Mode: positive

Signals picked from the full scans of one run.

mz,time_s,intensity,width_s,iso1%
101.025,113,2.6e2,3,-
289.980,113,1.2e2,4,-
229.161,130,1.5e2,4,-
173.083,133,1.4e2,5,-
305.129,146,1.5e2,4,-
166.080,153,1.1e3,3,-
120.082,153,5.5e2,3,-
167.094,153,2.2e2,3,-
217.109,160,2.8e2,3,-
404.152,162,2.4e2,3,-
422.159,163,2.0e2,4,-
158.966,166,1.5e2,19,-
404.155,167,2.3e2,3,-
474.179,176,5.8e2,2,-
319.142,177,2.5e2,3,-
158.968,180,1.6e2,7,-
261.135,182,3.8e2,3,-
298.106,183,1.5e2,3,-
235.148,185,1.2e2,3,-
448.199,188,6.7e2,3,-
158.963,189,1.6e2,11,-
158.967,190,1.6e2,11,-
188.073,192,5.3e2,2,-
205.099,192,5.1e2,3,-
561.248,195,3.1e2,3,-
305.160,201,3.8e2,3,-
623.170,205,3.6e2,3,-
323.078,205,7.4e2,3,-
438.196,215,1.6e2,3,-
158.967,215,1.5e2,6,-
581.156,217,2.2e3,3,26
349.185,217,2.7e2,2,-
438.195,218,1.3e2,2,-
467.129,220,1.6e2,4,-
408.185,226,2.4e2,3,-
582.159,228,3.7e3,4,24
1214.190,228,1.6e2,3,-
1743.356,228,1.1e2,3,-
603.135,228,4.0e2,4,-
613.146,228,3.8e2,3,-
579.140,228,2.2e2,4,-
614.162,228,1.1e2,3,-
406.167,230,1.7e2,11,-
408.187,231,3.2e2,2,-
393.215,231,2.1e2,3,-
565.161,233,2.0e3,3,30
609.159,235,1.1e2,4,-
612.171,236,3.4e3,3,27
643.160,236,3.1e2,3,-
665.085,236,2.0e2,4,-
633.150,236,4.0e2,4,-
727.218,238,1.7e2,2,-
581.156,240,1.3e2,3,-
1151.293,244,3.3e2,2,60
588.146,244,1.5e2,3,-
566.162,244,4.4e3,4,25
1129.319,244,5.7e2,3,-
1693.379,244,3.7e2,2,-
340.077,246,6.6e2,3,-
730.055,246,1.7e2,3,-
449.109,247,2.4e3,3,26
595.170,253,2.1e3,3,-
236.184,255,4.4e2,4,-
596.175,257,3.0e3,4,25
1211.294,257,1.2e2,3,-
617.155,258,4.6e2,3,29
1243.246,258,1.4e2,2,-
480.226,260,5.9e2,3,-
779.183,263,1.4e2,3,-
757.208,264,4.3e3,2,36
482.241,265,5.2e2,3,28
787.220,265,5.8e3,3,39
626.187,265,3.3e3,3,25
627.198,265,8.6e2,4,24
809.196,265,1.7e2,3,-
647.164,266,3.8e2,5,-
480.227,267,5.0e2,3,-
482.247,269,4.1e2,3,-
683.156,272,9.2e2,3,32
433.120,273,3.5e2,3,-
339.075,279,3.0e2,4,-
543.187,279,2.0e2,3,-
503.196,280,9.3e2,4,-
341.143,280,2.5e2,4,-
147.047,281,1.2e2,4,-
463.121,283,2.1e2,4,-
449.108,284,2.9e2,4,-
158.966,284,1.9e2,40,-
801.229,291,9.8e3,3,35
741.212,292,2.4e3,3,40
493.139,292,1.1e3,3,28
331.088,292,4.1e2,3,-
825.156,292,1.4e2,3,-
771.214,293,9.6e3,3,36
793.208,293,3.4e2,2,-
794.200,293,1.4e2,5,-
655.196,295,6.2e2,2,-
639.200,302,1.1e3,3,30
625.185,307,3.5e2,4,-
801.242,309,1.6e2,3,-
